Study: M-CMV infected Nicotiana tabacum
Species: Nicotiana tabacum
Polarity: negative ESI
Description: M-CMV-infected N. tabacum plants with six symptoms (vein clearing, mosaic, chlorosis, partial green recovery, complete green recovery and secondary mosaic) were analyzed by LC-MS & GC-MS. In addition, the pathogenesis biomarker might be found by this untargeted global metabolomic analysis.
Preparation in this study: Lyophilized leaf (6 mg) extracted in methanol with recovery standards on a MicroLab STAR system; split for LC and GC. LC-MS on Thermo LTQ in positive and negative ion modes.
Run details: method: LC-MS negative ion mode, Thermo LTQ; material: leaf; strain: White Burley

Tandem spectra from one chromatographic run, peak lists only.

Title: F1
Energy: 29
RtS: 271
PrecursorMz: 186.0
Mz: [90.9, 91.7, 92.8, 115.9, 122.0, 123.0, 124.0, 125.0, 134.9, 140.9, 145.8, 146.9, 147.9, 149.0, 154.9, 165.9, 166.9, 168.0]
I: [27, 30, 26, 17, 12, 14, 54, 34, 14, 26, 15, 44, 58, 11, 10, 49, 100, 64]

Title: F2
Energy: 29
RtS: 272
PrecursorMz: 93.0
Mz: [61.9, 92.7]
I: [1, 100]

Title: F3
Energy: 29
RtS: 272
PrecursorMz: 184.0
Mz: [88.9, 89.8, 121.0, 121.9, 123.9, 132.0, 132.7, 133.7, 138.9, 140.0, 141.0, 145.9, 146.9, 153.9, 154.9, 164.0, 165.0, 165.9]
I: [69, 20, 26, 15, 17, 17, 19, 17, 57, 34, 17, 29, 44, 23, 17, 19, 100, 93]

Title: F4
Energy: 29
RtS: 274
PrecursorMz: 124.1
Mz: [59.8, 61.6, 79.2, 79.8, 80.7, 90.8, 91.9, 92.9, 103.9, 104.9, 105.9, 123.8]
I: [7, 100, 17, 62, 4, 16, 7, 4, 7, 26, 5, 65]

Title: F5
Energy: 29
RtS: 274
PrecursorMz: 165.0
Mz: [60.8, 73.7, 74.8, 75.8, 86.7, 92.8, 100.0, 100.9, 102.0, 121.0, 132.1, 133.0, 133.9, 136.0, 136.9, 146.7, 148.8, 164.8]
I: [13, 28, 25, 15, 15, 27, 17, 45, 22, 34, 12, 50, 20, 30, 100, 60, 99, 43]

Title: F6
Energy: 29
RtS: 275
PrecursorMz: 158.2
Mz: [112.9, 114.9, 138.9, 158.1]
I: [1, 2, 1, 100]

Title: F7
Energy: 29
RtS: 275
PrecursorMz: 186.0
Mz: [90.7, 91.8, 92.8, 115.9, 116.9, 122.8, 123.8, 124.9, 140.9, 145.9, 146.8, 148.0, 149.0, 155.0, 165.8, 167.0, 168.0, 186.2]
I: [33, 32, 20, 13, 15, 19, 36, 28, 19, 17, 48, 35, 27, 15, 44, 100, 54, 15]

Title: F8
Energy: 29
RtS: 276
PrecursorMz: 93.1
Mz: [92.0, 92.7]
I: [6, 100]

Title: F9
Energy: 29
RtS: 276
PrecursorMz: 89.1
Mz: [88.0, 88.8]
I: [16, 100]

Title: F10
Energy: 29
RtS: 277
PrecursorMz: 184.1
Mz: [88.9, 90.0, 90.9, 119.8, 120.9, 122.9, 124.0, 132.8, 133.8, 139.0, 141.0, 145.0, 146.0, 146.9, 152.8, 164.0, 164.9, 165.9]
I: [67, 19, 21, 19, 33, 18, 14, 30, 14, 28, 31, 21, 31, 19, 25, 16, 57, 100]

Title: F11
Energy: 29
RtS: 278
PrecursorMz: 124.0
Mz: [58.9, 59.7, 61.8, 79.6, 90.7, 91.9, 92.8, 94.7, 103.8, 104.9, 105.9, 123.8]
I: [3, 9, 100, 80, 6, 11, 3, 4, 11, 36, 7, 73]

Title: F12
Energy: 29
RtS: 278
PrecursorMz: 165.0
Mz: [73.6, 74.8, 75.9, 86.8, 91.8, 92.8, 100.0, 101.0, 101.9, 103.0, 120.9, 133.0, 134.0, 135.7, 136.7, 147.0, 149.0, 165.0]
I: [25, 25, 12, 15, 9, 26, 8, 27, 25, 13, 37, 50, 16, 30, 100, 38, 82, 42]

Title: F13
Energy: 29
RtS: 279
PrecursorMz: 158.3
Mz: [112.9, 114.9, 139.0, 158.1]
I: [1, 3, 1, 100]

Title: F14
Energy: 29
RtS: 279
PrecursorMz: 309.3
Mz: [211.1, 291.2, 292.3]
I: [14, 100, 7]

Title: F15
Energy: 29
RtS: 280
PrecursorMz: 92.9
Mz: [72.1, 92.8]
I: [1, 100]

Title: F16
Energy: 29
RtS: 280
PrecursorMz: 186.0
Mz: [90.8, 91.8, 92.8, 116.1, 116.9, 121.9, 122.8, 123.9, 124.9, 140.9, 145.9, 146.9, 148.0, 149.0, 155.0, 165.9, 167.0, 168.0]
I: [19, 24, 26, 16, 15, 15, 15, 39, 32, 19, 14, 54, 58, 14, 13, 48, 100, 56]

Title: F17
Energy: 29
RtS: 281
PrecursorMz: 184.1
Mz: [88.8, 92.9, 114.9, 115.9, 120.9, 123.9, 131.8, 133.0, 134.0, 138.8, 140.1, 140.8, 146.0, 146.9, 153.0, 154.8, 165.0, 166.0]
I: [50, 14, 14, 20, 22, 15, 14, 18, 19, 23, 30, 36, 42, 33, 14, 16, 86, 100]

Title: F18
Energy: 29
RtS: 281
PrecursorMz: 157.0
Mz: [113.0, 139.0, 157.0]
I: [1, 1, 100]

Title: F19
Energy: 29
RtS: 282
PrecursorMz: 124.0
Mz: [59.9, 61.1, 61.8, 79.6, 90.7, 92.9, 96.7, 104.0, 104.9, 123.9]
I: [5, 17, 96, 75, 10, 6, 11, 16, 28, 100]

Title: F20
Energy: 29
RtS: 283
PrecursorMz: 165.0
Mz: [73.8, 74.7, 86.7, 92.9, 99.8, 100.9, 101.8, 118.1, 120.7, 131.8, 132.9, 133.9, 136.0, 136.8, 146.9, 148.1, 148.9, 165.0]
I: [26, 17, 14, 33, 11, 27, 16, 12, 43, 12, 41, 19, 33, 100, 51, 18, 84, 42]

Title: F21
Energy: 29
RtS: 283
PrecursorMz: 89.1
Mz: [88.1, 88.7]
I: [12, 100]

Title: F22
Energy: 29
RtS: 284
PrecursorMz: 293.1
Mz: [221.2, 236.1]
I: [37, 100]

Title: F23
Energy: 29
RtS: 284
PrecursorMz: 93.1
Mz: [72.9, 73.9, 92.9]
I: [1, 1, 100]

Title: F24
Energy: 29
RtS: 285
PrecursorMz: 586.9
Mz: [221.0, 236.1, 293.0]
I: [22, 36, 100]

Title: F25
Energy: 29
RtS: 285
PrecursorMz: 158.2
Mz: [111.9, 113.0, 114.7, 138.9, 158.0]
I: [1, 1, 4, 1, 100]

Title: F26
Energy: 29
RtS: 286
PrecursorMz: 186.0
Mz: [89.9, 90.8, 91.8, 92.8, 115.9, 122.9, 123.9, 124.9, 134.8, 140.9, 145.9, 146.8, 148.0, 148.9, 155.1, 165.9, 166.9, 167.8]
I: [8, 16, 18, 20, 25, 17, 29, 21, 11, 29, 10, 28, 33, 13, 10, 31, 100, 46]

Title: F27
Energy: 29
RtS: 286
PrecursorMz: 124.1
Mz: [59.6, 61.6, 79.2, 79.8, 90.7, 91.8, 92.8, 96.9, 103.8, 105.0, 123.9]
I: [6, 91, 26, 50, 9, 10, 4, 6, 5, 23, 100]

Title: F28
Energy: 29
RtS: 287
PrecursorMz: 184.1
Mz: [88.8, 90.7, 91.8, 92.9, 116.0, 119.8, 120.8, 123.9, 138.8, 139.9, 140.8, 145.0, 146.0, 146.9, 152.9, 154.8, 164.9, 166.0]
I: [62, 20, 18, 22, 13, 13, 26, 17, 42, 26, 37, 14, 36, 25, 14, 19, 79, 100]

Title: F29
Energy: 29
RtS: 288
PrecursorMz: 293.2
Mz: [193.1, 194.1, 221.0, 236.0, 249.1, 250.1]
I: [40, 3, 37, 100, 31, 3]

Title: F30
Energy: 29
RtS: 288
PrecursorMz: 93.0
Mz: [72.0, 73.0, 74.0, 92.8]
I: [1, 1, 1, 100]

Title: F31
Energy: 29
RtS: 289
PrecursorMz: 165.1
Mz: [73.8, 74.9, 86.8, 92.9, 100.8, 101.9, 102.8, 120.9, 132.1, 132.9, 133.9, 136.0, 136.9, 147.0, 148.1, 148.9, 150.0, 164.9]
I: [35, 32, 16, 34, 26, 27, 19, 46, 23, 66, 18, 43, 100, 66, 21, 86, 18, 46]

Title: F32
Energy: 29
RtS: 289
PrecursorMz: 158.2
Mz: [111.8, 114.8, 158.0]
I: [1, 3, 100]

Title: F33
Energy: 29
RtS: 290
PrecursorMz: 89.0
Mz: [87.8, 88.8]
I: [12, 100]

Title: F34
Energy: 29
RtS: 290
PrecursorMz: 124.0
Mz: [59.8, 61.0, 61.7, 78.9, 79.7, 90.7, 91.8, 92.8, 103.8, 104.7, 105.9, 123.7]
I: [5, 4, 100, 10, 70, 25, 7, 6, 10, 23, 8, 93]

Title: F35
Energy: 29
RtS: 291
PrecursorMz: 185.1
Mz: [88.9, 90.8, 91.9, 92.8, 115.9, 120.9, 122.9, 123.9, 124.9, 139.9, 140.9, 146.0, 146.9, 148.0, 165.0, 165.9, 167.0, 185.1]
I: [24, 32, 23, 21, 23, 16, 16, 23, 19, 30, 31, 22, 53, 16, 23, 100, 76, 35]

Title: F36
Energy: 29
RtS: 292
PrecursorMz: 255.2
Mz: [82.8, 154.0, 180.0, 181.0, 183.2, 195.2, 196.9, 210.3, 211.1, 212.0, 225.1, 234.1, 236.0, 237.1, 238.1, 239.0, 249.5, 255.2]
I: [6, 3, 6, 5, 8, 10, 4, 13, 29, 7, 5, 5, 4, 52, 8, 6, 6, 100]

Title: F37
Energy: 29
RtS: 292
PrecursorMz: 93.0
Mz: [60.9, 61.9, 92.7]
I: [1, 1, 100]

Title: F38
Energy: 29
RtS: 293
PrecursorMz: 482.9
Mz: [142.9, 160.9, 178.9, 277.1, 309.4, 321.2, 439.4, 447.6, 451.3, 465.4, 483.1]
I: [5, 8, 100, 5, 3, 8, 5, 4, 3, 5, 4]

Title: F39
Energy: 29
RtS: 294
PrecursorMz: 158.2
Mz: [111.9, 112.9, 114.8, 129.0, 138.9, 139.9, 140.8, 158.0]
I: [1, 1, 4, 1, 1, 1, 1, 100]

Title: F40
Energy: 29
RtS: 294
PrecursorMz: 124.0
Mz: [59.8, 61.7, 79.0, 79.7, 90.8, 91.7, 104.0, 105.0, 108.8, 123.9]
I: [5, 90, 15, 65, 17, 7, 8, 17, 7, 100]

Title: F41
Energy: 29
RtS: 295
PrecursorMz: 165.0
Mz: [59.9, 73.8, 74.9, 86.8, 92.9, 99.9, 100.7, 101.8, 118.9, 120.9, 131.9, 132.9, 135.7, 136.7, 147.0, 148.9, 150.0, 165.0]
I: [11, 23, 24, 21, 27, 12, 26, 26, 12, 30, 11, 51, 37, 98, 44, 100, 11, 57]

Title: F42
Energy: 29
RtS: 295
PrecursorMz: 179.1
Mz: [86.7, 88.6, 100.8, 106.6, 112.9, 117.0, 118.9, 124.9, 130.9, 133.9, 134.8, 142.8, 149.0, 158.8, 160.9, 161.9, 178.9]
I: [7, 20, 5, 8, 7, 7, 16, 3, 12, 5, 6, 39, 6, 7, 100, 3, 7]

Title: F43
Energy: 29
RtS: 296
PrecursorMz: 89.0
Mz: [87.9, 88.8]
I: [14, 100]

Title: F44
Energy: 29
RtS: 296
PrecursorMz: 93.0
Mz: [73.0, 73.9, 92.8]
I: [1, 1, 100]

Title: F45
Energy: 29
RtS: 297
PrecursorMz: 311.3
Mz: [170.9, 183.1, 201.1, 275.3, 282.1, 292.1, 293.2, 294.3]
I: [24, 6, 10, 10, 5, 17, 100, 16]

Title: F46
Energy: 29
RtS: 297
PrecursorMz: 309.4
Mz: [114.9, 137.0, 155.0, 171.0, 193.1, 209.2, 247.2, 263.2, 265.2, 281.2, 291.1, 292.2]
I: [4, 4, 12, 16, 8, 5, 5, 3, 7, 5, 100, 22]

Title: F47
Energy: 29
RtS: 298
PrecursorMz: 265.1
Mz: [96.9, 143.0, 149.1, 203.0, 220.6, 247.1, 248.2]
I: [4, 28, 4, 4, 4, 100, 4]

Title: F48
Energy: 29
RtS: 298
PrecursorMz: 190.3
Mz: [189.4, 190.2]
I: [10, 100]

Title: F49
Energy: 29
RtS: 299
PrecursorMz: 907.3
Mz: [415.2, 499.1, 623.6, 788.5, 790.8, 793.5, 829.3, 844.8, 859.1, 861.4, 863.1, 864.7, 867.2, 869.7, 874.7, 888.6, 890.9, 892.0]
I: [41, 44, 38, 43, 37, 78, 41, 100, 67, 99, 54, 86, 79, 37, 54, 52, 46, 90]

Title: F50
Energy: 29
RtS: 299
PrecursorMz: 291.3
Mz: [165.0, 166.0, 247.1, 248.2, 273.2, 274.3]
I: [34, 3, 31, 7, 100, 19]

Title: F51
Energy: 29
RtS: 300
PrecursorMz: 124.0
Mz: [59.8, 61.7, 79.7, 90.8, 91.8, 92.8, 103.8, 104.9, 123.8]
I: [8, 87, 59, 22, 6, 5, 8, 16, 100]

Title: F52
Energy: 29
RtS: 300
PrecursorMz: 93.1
Mz: [72.1, 72.9, 73.9, 92.8]
I: [1, 1, 1, 100]

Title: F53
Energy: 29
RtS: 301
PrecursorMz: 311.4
Mz: [154.9, 170.9, 172.1, 183.1, 185.1, 201.0, 202.0, 213.1, 266.3, 269.4, 275.1, 276.2, 292.1, 293.1, 294.2]
I: [3, 93, 9, 6, 10, 49, 5, 11, 4, 10, 35, 10, 30, 100, 19]

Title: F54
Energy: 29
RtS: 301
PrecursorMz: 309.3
Mz: [114.8, 136.9, 154.9, 171.0, 193.2, 265.3, 291.2, 292.2]
I: [4, 4, 13, 14, 10, 7, 100, 16]

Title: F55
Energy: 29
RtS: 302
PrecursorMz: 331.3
Mz: [313.3, 314.3, 331.3]
I: [100, 22, 24]

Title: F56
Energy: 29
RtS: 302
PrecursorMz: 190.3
Mz: [144.7, 147.0, 171.9, 173.1, 176.1, 190.2]
I: [1, 2, 1, 4, 1, 100]

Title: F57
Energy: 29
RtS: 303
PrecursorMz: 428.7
Mz: [248.2, 291.0, 309.3, 344.2, 345.3, 367.2, 368.2, 383.4, 385.1]
I: [3, 5, 4, 17, 11, 100, 18, 3, 4]

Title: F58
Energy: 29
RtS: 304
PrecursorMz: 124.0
Mz: [59.8, 61.6, 78.8, 79.8, 90.8, 91.7, 92.9, 96.7, 103.9, 104.9, 108.8, 123.7]
I: [6, 77, 13, 63, 22, 6, 2, 4, 3, 15, 5, 100]

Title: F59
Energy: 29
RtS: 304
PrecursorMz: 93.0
Mz: [60.9, 71.9, 89.9, 92.8]
I: [1, 1, 1, 100]

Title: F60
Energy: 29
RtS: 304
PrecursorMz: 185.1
Mz: [88.8, 90.8, 91.7, 92.8, 115.8, 121.0, 121.9, 123.9, 124.9, 140.0, 140.9, 145.9, 146.9, 147.9, 165.0, 165.8, 166.8, 185.0]
I: [14, 7, 12, 8, 11, 6, 7, 11, 12, 13, 11, 14, 20, 12, 10, 53, 46, 100]

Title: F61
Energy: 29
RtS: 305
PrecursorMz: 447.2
Mz: [148.9, 152.9, 158.8, 178.8, 240.9, 267.2, 347.0, 348.1, 367.2, 417.1, 418.1, 431.3, 432.3, 433.3, 447.2]
I: [8, 1, 4, 3, 2, 2, 11, 2, 1, 20, 4, 1, 4, 1, 100]

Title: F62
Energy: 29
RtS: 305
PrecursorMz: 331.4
Mz: [313.3, 314.2, 331.2]
I: [100, 24, 24]

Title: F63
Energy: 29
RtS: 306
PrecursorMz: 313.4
Mz: [141.1, 155.0, 157.1, 170.9, 185.0, 187.0, 201.1, 277.2, 293.1, 294.2, 295.2, 296.2]
I: [4, 4, 5, 12, 9, 4, 7, 14, 4, 15, 100, 21]

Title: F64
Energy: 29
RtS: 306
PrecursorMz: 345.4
Mz: [313.3, 314.3, 327.2, 331.3, 332.4]
I: [100, 26, 5, 30, 8]

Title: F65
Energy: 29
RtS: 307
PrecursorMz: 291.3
Mz: [125.0, 127.0, 171.1, 185.0, 186.0, 193.1, 197.0, 209.1, 247.2, 273.1, 274.2, 275.0, 289.0]
I: [6, 3, 13, 100, 10, 5, 13, 6, 23, 54, 11, 5, 6]

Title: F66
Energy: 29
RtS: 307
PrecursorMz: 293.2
Mz: [171.1, 185.1, 275.2]
I: [24, 6, 100]

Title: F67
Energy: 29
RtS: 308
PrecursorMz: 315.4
Mz: [155.0, 170.9, 279.2, 295.2, 296.2, 297.2, 298.3, 311.2, 313.3]
I: [3, 11, 11, 15, 10, 100, 20, 9, 13]

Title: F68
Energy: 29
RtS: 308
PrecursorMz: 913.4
Mz: [255.3, 277.3, 287.0, 301.0, 305.0, 361.3, 379.2, 397.3, 415.3, 543.4, 565.3, 635.2, 653.2, 657.2, 675.2]
I: [4, 26, 5, 4, 6, 6, 100, 65, 9, 6, 4, 98, 31, 84, 34]

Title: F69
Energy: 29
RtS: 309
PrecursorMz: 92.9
Mz: [58.9, 71.9, 73.9, 92.7]
I: [1, 1, 1, 100]

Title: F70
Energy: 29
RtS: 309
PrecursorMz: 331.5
Mz: [313.3, 314.3, 331.3]
I: [100, 25, 24]

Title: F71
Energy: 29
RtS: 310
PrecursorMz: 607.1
Mz: [435.0, 453.1, 463.2, 477.1, 505.1, 519.1, 523.0, 537.0, 547.1, 565.1]
I: [3, 3, 5, 4, 5, 15, 100, 75, 19, 30]

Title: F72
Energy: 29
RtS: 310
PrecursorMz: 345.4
Mz: [313.3, 314.2, 327.3, 331.2, 332.2]
I: [100, 22, 3, 28, 7]

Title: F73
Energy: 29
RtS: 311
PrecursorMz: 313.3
Mz: [141.1, 152.9, 155.1, 156.5, 157.1, 171.1, 183.0, 184.2, 187.1, 251.3, 267.2, 269.2, 277.1, 278.3, 293.2, 294.5, 295.3, 296.3]
I: [11, 6, 11, 11, 20, 14, 6, 7, 25, 6, 12, 10, 30, 7, 10, 16, 100, 24]

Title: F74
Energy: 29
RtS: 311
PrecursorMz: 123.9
Mz: [61.6, 79.6, 90.7, 91.7, 103.8, 104.8, 123.8]
I: [100, 72, 18, 9, 7, 15, 89]
